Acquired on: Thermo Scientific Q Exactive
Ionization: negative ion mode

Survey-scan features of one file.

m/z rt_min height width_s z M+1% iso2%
851.772 2.36 3.7e4 6 - - -
421.876 2.36 3.6e4 15 - - -
241.218 2.37 4.2e5 7 1 16 -
107.050 2.37 4.7e4 7 - - -
254.031 2.38 6.8e4 5 - - -
679.318 2.38 6.0e4 6 - - -
271.228 2.38 4.3e4 8 - - -
301.218 2.39 2.2e5 7 1 22 -
529.463 2.39 1.6e5 8 1 39 -
599.490 2.39 1.5e5 9 1 39 -
629.528 2.39 1.2e5 8 1 19 -
697.293 2.39 8.7e4 8 - - -
214.109 2.39 6.5e4 5 - - -
698.287 2.39 6.1e4 10 1 55 -
277.181 2.39 5.9e4 5 - - -
163.040 2.39 5.7e4 7 - - -
684.588 2.39 4.3e4 12 - - -
473.400 2.39 3.7e4 7 - - -
613.506 2.40 4.8e4 7 1 37 -
149.024 2.41 1.0e5 9 - - -
313.239 2.41 4.9e4 6 - - -
225.186 2.41 4.1e4 7 - - -
154.015 2.42 2.1e5 10 - - -
585.329 2.42 1.2e5 6 1 38 -
251.014 2.42 1.1e5 7 - - -
683.584 2.42 8.5e4 9 - - -
136.892 2.42 6.6e4 31 - - -
641.537 2.42 4.8e4 8 - - -
220.147 2.42 3.8e4 12 - - -
233.155 2.43 3.4e5 11 1 18 -
655.422 2.43 2.6e5 13 1 45 10
293.176 2.43 2.4e5 5 1 18 -
701.558 2.43 8.2e4 8 1 41 -
296.617 2.43 4.6e4 7 - - -
127.004 2.43 4.2e4 7 - - -
356.172 2.43 3.6e4 5 - - -
253.124 2.46 6.2e4 5 - - -
299.075 2.46 3.8e4 11 - - -
715.443 2.46 3.6e4 10 - - -
305.024 2.47 6.6e4 7 - - -
221.082 2.47 5.9e4 7 - - -
295.228 2.47 5.8e4 9 - - -
269.212 2.49 4.1e5 6 1 18 -
265.181 2.49 7.2e4 6 - - -
95.010 2.49 4.9e4 8 - - -
313.181 2.49 3.6e4 3 - - -
343.171 2.50 1.0e5 6 1 25 -
396.349 2.50 9.6e4 6 - - -
200.035 2.50 5.1e4 4 - - -
101.981 2.50 4.7e4 17 - - -
247.170 2.50 4.4e4 4 - - -
188.952 2.50 1.9e5 5 - - -
401.088 2.50 1.6e5 4 1 20 -
190.949 2.50 1.0e5 5 - - -
213.015 2.50 1.0e5 3 - - -
132.045 2.50 6.2e4 13 - - -
167.037 2.50 5.7e4 7 - - -
120.045 2.50 5.3e4 6 - - -
116.921 2.50 5.3e4 6 - - -
200.093 2.50 5.0e4 3 - - -
153.031 2.50 4.1e4 4 - - -
311.296 2.51 3.8e5 7 1 24 -
443.248 2.51 3.2e5 8 - - -
113.024 2.51 2.3e5 7 - - -
149.009 2.51 2.0e5 8 - - -
208.935 2.51 1.8e5 6 - - -
299.259 2.51 1.8e5 6 1 29 -
91.022 2.51 1.4e5 5 - - -
314.078 2.51 1.4e5 6 - - -
96.960 2.51 1.3e5 19 - - -
315.076 2.51 1.0e5 4 - - -
242.176 2.51 8.2e4 6 - - -
130.059 2.51 8.0e4 9 - - -
166.040 2.51 7.6e4 7 - - -
126.953 2.51 7.2e4 11 - - -
339.327 2.51 6.3e4 5 - - -
221.155 2.51 5.8e4 8 - - -
255.197 2.51 5.5e4 4 - - -
181.992 2.51 4.4e4 4 - - -
91.030 2.51 3.8e4 16 - - -
412.219 2.52 2.3e5 7 - - -
367.213 2.52 2.2e5 6 - - -
501.416 2.52 1.8e5 6 1 34 -
110.958 2.52 1.3e5 6 - - -
395.244 2.52 1.2e5 5 - - -
275.046 2.52 9.2e4 14 - - -
768.531 2.52 8.3e4 2 - - -
84.009 2.52 7.3e4 3 - - -
524.270 2.52 7.1e4 6 - - -
585.510 2.52 7.0e4 2 - - -
151.061 2.52 6.8e4 13 - - -
250.003 2.52 6.6e4 3 - - -
95.952 2.52 6.6e4 14 - - -
641.573 2.52 6.1e4 2 - - -
239.129 2.52 5.7e4 3 - - -
403.049 2.52 5.6e4 3 - - -
473.384 2.53 3.7e5 6 1 30 -
301.166 2.53 3.7e5 6 - - -
792.575 2.53 3.5e5 3 1 52 -
467.244 2.53 2.4e5 5 - - -
211.134 2.53 2.4e5 3 - - -
297.047 2.53 2.3e5 3 - - -
179.035 2.53 2.3e5 5 - - -
431.337 2.53 2.3e5 8 - - -
613.541 2.53 1.7e5 5 - - -
374.014 2.53 1.7e5 7 - - -
498.274 2.53 1.6e5 6 - - -
468.247 2.53 1.4e5 3 - - -
433.978 2.53 1.3e5 5 - - -
421.309 2.53 1.2e5 6 - - -
215.119 2.53 1.1e5 3 - - -
487.364 2.53 9.3e4 2 - - -
353.200 2.53 7.6e4 3 - - -
257.240 2.54 2.5e5 3 - - -
539.252 2.54 1.9e5 5 - - -
95.976 2.54 9.7e4 6 - - -
220.894 2.54 8.8e4 4 - - -
144.975 2.54 4.7e4 3 - - -
401.291 2.55 3.7e5 7 1 31 -
415.307 2.55 1.7e5 7 - - -
252.884 2.55 1.6e5 4 - - -
809.520 2.55 1.5e5 3 - - -
225.025 2.55 1.1e5 3 - - -
434.554 2.55 1.1e5 4 - - -
448.328 2.55 1.1e5 5 - - -
373.045 2.55 1.0e5 5 - - -
422.230 2.55 6.0e4 5 - - -
133.992 2.55 4.3e4 7 - - -
165.894 2.56 3.3e5 6 - - -
457.226 2.56 3.1e5 5 - - -
374.476 2.56 1.8e5 7 - - -
269.249 2.56 1.8e5 8 - - -
400.307 2.56 1.6e5 6 - - -
218.896 2.56 1.4e5 3 - - -
467.256 2.56 1.4e5 3 - - -
180.827 2.56 1.3e5 6 - - -
691.067 2.56 1.2e5 4 - - -
421.245 2.56 1.2e5 4 - - -
765.547 2.56 1.1e5 4 - - -
100.737 2.57 3.1e5 7 - - -
255.362 2.57 2.6e5 4 - - -
163.896 2.57 2.4e5 7 - - -
715.610 2.57 2.3e5 6 1 64 -
722.599 2.57 2.0e5 6 - - -
182.825 2.57 2.0e5 6 - - -
224.028 2.57 1.8e5 6 - - -
74.024 2.57 1.4e5 38 - - -
184.823 2.57 1.3e5 4 - - -
266.151 2.57 5.5e4 13 - - -
209.155 2.57 5.5e4 6 - - -
140.986 2.57 5.4e4 10 - - -
104.458 2.57 5.0e4 8 - - -
82.030 2.58 2.5e5 2 - - -
372.276 2.58 2.4e5 7 1 27 -
240.059 2.58 1.9e5 6 - - -
150.002 2.58 1.9e5 3 - - -
432.341 2.58 7.3e4 6 - - -
672.138 2.58 5.8e4 6 - - -
94.083 2.58 5.3e4 6 - - -
237.150 2.58 5.1e4 7 - - -
253.145 2.58 5.0e4 8 - - -
694.568 2.59 4.1e5 5 - - -
373.261 2.59 3.7e5 8 - - -
666.536 2.59 3.2e5 7 - - -
659.547 2.59 2.5e5 7 1 26 -
393.303 2.59 2.2e5 3 - - -
669.164 2.59 1.9e5 5 - - -
791.553 2.59 1.7e5 3 - - -
405.305 2.59 1.6e5 7 - - -
719.568 2.59 1.2e5 2 - - -
100.869 2.59 6.7e4 8 - - -
100.856 2.59 5.6e4 8 - - -
283.192 2.59 4.8e4 6 - - -
411.225 2.60 2.5e5 5 - - -
271.228 2.60 2.5e5 8 - - -
764.543 2.60 2.2e5 3 - - -
293.179 2.60 1.4e5 14 - - -
375.044 2.60 9.7e4 4 - - -
687.578 2.61 3.4e5 8 1 51 -
80.894 2.61 2.2e5 5 - - -
333.092 2.61 2.1e5 4 - - -
214.109 2.61 1.8e5 6 - - -
241.057 2.61 1.5e5 6 - - -
136.991 2.61 1.1e5 4 - - -
119.947 2.61 1.1e5 13 - - -
173.118 2.61 5.2e4 14 - - -
361.041 2.61 5.1e4 5 - - -
156.103 2.61 4.8e4 8 - - -
487.400 2.62 2.1e5 5 - - -
283.114 2.62 2.0e5 5 - - -
137.987 2.62 1.5e5 12 - - -
496.239 2.62 1.5e5 7 - - -
97.450 2.62 1.4e5 7 - - -
92.051 2.62 9.1e4 2 - - -
250.003 2.62 4.0e4 5 - - -
470.243 2.63 3.2e5 10 - - -
377.274 2.63 1.9e5 8 - - -
192.049 2.63 1.8e5 5 - - -
391.544 2.63 1.1e5 8 - - -
655.553 2.63 1.1e5 4 - - -
158.912 2.63 9.8e4 3 - - -
250.019 2.63 9.8e4 3 - - -
156.999 2.63 9.5e4 19 - - -
297.244 2.64 3.1e5 7 1 31 -
511.220 2.64 2.8e5 11 - - -
407.256 2.64 2.4e5 3 - - -
413.197 2.64 2.3e5 5 - - -
113.024 2.64 2.0e5 10 - - -
371.282 2.64 1.6e5 4 - - -
164.035 2.64 1.6e5 12 - - -
347.244 2.64 1.5e5 5 - - -
461.348 2.64 1.4e5 4 - - -
449.173 2.64 1.3e5 5 - - -
421.253 2.64 1.3e5 5 - - -
489.171 2.64 1.2e5 7 - - -
763.521 2.64 1.2e5 4 - - -
367.253 2.64 1.0e5 3 - - -
309.175 2.64 8.4e4 21 - - -
223.134 2.64 7.7e4 7 - - -
299.026 2.64 7.1e4 6 - - -
445.221 2.64 5.4e4 5 - - -
168.981 2.64 4.0e4 11 - - -
487.174 2.65 1.2e5 11 - - -
361.479 2.65 8.9e4 4 - - -
116.921 2.65 8.3e4 3 - - -
127.003 2.65 7.0e4 4 - - -
311.223 2.65 3.6e4 6 - - -
403.270 2.65 2.3e5 5 - - -
267.091 2.65 1.5e5 13 - - -
389.376 2.65 1.4e5 4 - - -
363.267 2.65 1.3e5 6 - - -
443.223 2.65 1.3e5 7 - - -
279.124 2.65 1.2e5 3 - - -
92.034 2.65 1.1e5 41 - - -
627.521 2.65 1.1e5 3 - - -
585.510 2.65 7.8e4 5 - - -
613.541 2.65 7.7e4 3 - - -
122.022 2.65 7.4e4 9 - - -
266.078 2.65 7.4e4 14 - - -
82.954 2.65 7.3e4 9 - - -
167.851 2.65 6.7e4 6 - - -
313.239 2.65 4.2e4 11 - - -
80.012 2.65 4.0e4 12 - - -
390.209 2.65 3.6e4 3 - - -
163.076 2.66 3.8e5 5 - - -
421.227 2.66 2.5e5 14 1 24 -
333.229 2.66 2.3e5 5 - - -
445.200 2.66 2.2e5 5 - - -
373.046 2.66 1.1e5 7 - - -
100.934 2.66 9.4e4 9 - - -
227.104 2.66 7.8e4 5 - - -
169.850 2.66 7.7e4 5 - - -
166.015 2.66 7.1e4 13 - - -
100.986 2.66 7.0e4 24 - - -
453.204 2.66 6.6e4 5 - - -
453.222 2.66 6.4e4 2 - - -
459.202 2.66 6.2e4 3 - - -
212.129 2.66 5.8e4 6 - - -
127.076 2.66 5.6e4 79 - - -
202.051 2.67 4.0e5 6 1 14 -
98.025 2.67 1.7e5 7 - - -
114.936 2.67 1.7e5 3 - - -
145.087 2.67 1.4e5 7 - - -
134.025 2.67 1.1e5 10 - - -
250.145 2.67 1.0e5 22 - - -
132.082 2.67 1.0e5 6 - - -
132.045 2.67 8.6e4 7 - - -
373.296 2.67 8.5e4 6 - - -
203.083 2.67 8.5e4 5 - - -
117.056 2.67 7.8e4 19 - - -
510.224 2.67 7.4e4 5 - - -
149.061 2.67 6.9e4 7 - - -
199.134 2.67 6.7e4 10 - - -
353.200 2.67 6.6e4 7 - - -
171.066 2.67 6.6e4 54 - - -
409.273 2.67 6.2e4 3 - - -
340.203 2.67 6.2e4 18 - - -
427.287 2.67 5.9e4 5 - - -
210.932 2.67 5.8e4 9 - - -
126.056 2.67 5.6e4 6 - - -
224.056 2.67 5.6e4 5 - - -
192.030 2.67 5.4e4 5 - - -
132.923 2.67 5.0e4 5 - - -
131.944 2.67 4.8e4 5 - - -
255.049 2.67 4.5e4 6 - - -
182.989 2.67 4.3e4 14 - - -
76.970 2.68 4.0e5 5 - - -
116.934 2.68 1.2e5 5 - - -
213.150 2.68 9.8e4 6 - - -
181.009 2.68 9.6e4 18 - - -
228.205 2.68 6.9e4 9 - - -
165.056 2.68 6.8e4 6 - - -
279.164 2.68 6.5e4 11 - - -
111.045 2.68 5.9e4 5 - - -
123.902 2.68 5.9e4 3 - - -
176.072 2.68 5.7e4 5 - - -
215.015 2.68 5.6e4 18 - - -
167.071 2.68 4.8e4 8 - - -
173.045 2.68 4.4e4 11 - - -
449.258 2.68 4.2e4 3 - - -
113.926 2.68 4.1e4 3 - - -
177.092 2.68 3.9e4 15 - - -
130.944 2.69 2.7e5 7 - - -
151.040 2.69 1.6e5 31 - - -
213.015 2.69 1.0e5 8 - - -
137.024 2.69 8.9e4 10 - - -
99.926 2.69 8.7e4 11 - - -
95.010 2.69 6.0e4 14 - - -
168.030 2.69 5.7e4 6 - - -
160.954 2.69 5.7e4 10 - - -
181.992 2.69 5.5e4 8 - - -
298.157 2.69 5.4e4 7 - - -
168.067 2.69 5.2e4 5 - - -
119.976 2.69 4.9e4 12 - - -
404.274 2.69 4.8e4 4 - - -
199.007 2.69 4.6e4 7 - - -
192.067 2.69 4.5e4 4 - - -
465.105 2.69 4.4e4 3 - - -
239.129 2.69 4.1e4 12 - - -
141.011 2.69 4.0e4 11 - - -
165.041 2.70 3.2e5 3 - - -
101.024 2.70 2.8e5 30 - - -
114.936 2.70 2.5e5 3 - - -
80.940 2.70 9.7e4 3 - - -
200.093 2.70 8.5e4 5 - - -
309.102 2.70 7.8e4 5 - - -
118.918 2.70 7.1e4 7 - - -
105.979 2.70 7.0e4 5 - - -
199.098 2.70 6.5e4 8 - - -
183.005 2.70 6.4e4 16 - - -
94.030 2.70 6.0e4 59 - - -
180.030 2.70 4.4e4 12 - - -
173.082 2.70 3.8e4 6 - - -
157.051 2.70 3.8e4 19 - - -
349.202 2.70 3.6e4 5 - - -
131.071 2.71 1.5e5 4 - - -
390.544 2.71 9.3e4 7 - - -
107.050 2.71 8.4e4 12 - - -
185.082 2.71 8.1e4 18 - - -
185.118 2.71 6.7e4 38 - - -
217.042 2.71 4.9e4 4 - - -
163.040 2.71 4.0e4 7 - - -
315.254 2.71 4.0e4 10 - - -
177.997 2.71 3.9e4 11 - - -
169.098 2.72 3.9e5 6 1 10 -
142.087 2.72 3.4e5 5 - - -
417.592 2.72 2.9e5 3 - - -
218.046 2.72 2.0e5 7 - - -
225.062 2.72 1.5e5 6 - - -
187.098 2.72 1.4e5 6 - - -
138.056 2.72 7.9e4 15 - - -
221.067 2.72 7.3e4 61 - - -
181.018 2.72 7.2e4 6 - - -
196.025 2.72 6.4e4 4 - - -
144.067 2.72 4.9e4 14 - - -
166.040 2.72 4.9e4 5 - - -
143.991 2.72 4.8e4 9 - - -
174.955 2.72 4.4e4 13 - - -
201.067 2.72 4.3e4 6 - - -
155.947 2.72 4.1e4 11 - - -
167.108 2.72 3.6e4 15 - - -
120.045 2.72 3.6e4 11 - - -
142.917 2.73 3.5e5 16 - - -
140.919 2.73 3.3e5 15 - - -
389.532 2.73 2.9e5 5 - - -
130.066 2.73 1.8e5 7 - - -
149.009 2.73 6.5e4 5 - - -
405.286 2.73 5.7e4 6 - - -
87.003 2.73 5.4e4 19 - - -
197.020 2.73 4.5e4 21 - - -
213.052 2.73 4.1e4 3 - - -
190.051 2.74 3.9e5 6 1 9 -
389.540 2.74 2.7e5 3 - - -
173.957 2.74 5.9e4 13 - - -
159.066 2.74 5.6e4 15 - - -
183.066 2.74 4.5e4 11 - - -
285.207 2.75 5.4e4 6 - - -
125.097 2.75 5.3e4 42 - - -
491.359 2.76 2.9e5 6 1 27 -
395.244 2.76 1.1e5 5 1 34 -
90.028 2.76 7.0e4 43 - - -
136.048 2.76 5.6e4 12 - - -
182.046 2.77 2.0e5 17 - - -
252.884 2.77 1.9e5 18 - - -
154.015 2.77 1.7e5 20 - - -
196.994 2.77 1.3e5 15 - - -
108.022 2.77 7.8e4 7 - - -
195.033 2.77 6.8e4 5 - - -
156.005 2.77 4.2e4 65 - - -
112.986 2.78 2.3e5 22 - - -
332.860 2.78 3.6e4 13 - - -
254.961 2.79 4.1e4 12 - - -
396.348 2.79 3.6e4 14 - - -
122.033 2.80 3.6e5 9 1 6 -
121.072 2.80 7.0e4 4 - - -
217.062 2.80 6.7e4 5 - - -
136.017 2.80 5.0e4 8 - - -
109.041 2.81 9.2e4 80 - - -
120.987 2.81 6.8e4 8 - - -
178.844 2.81 5.2e4 13 - - -
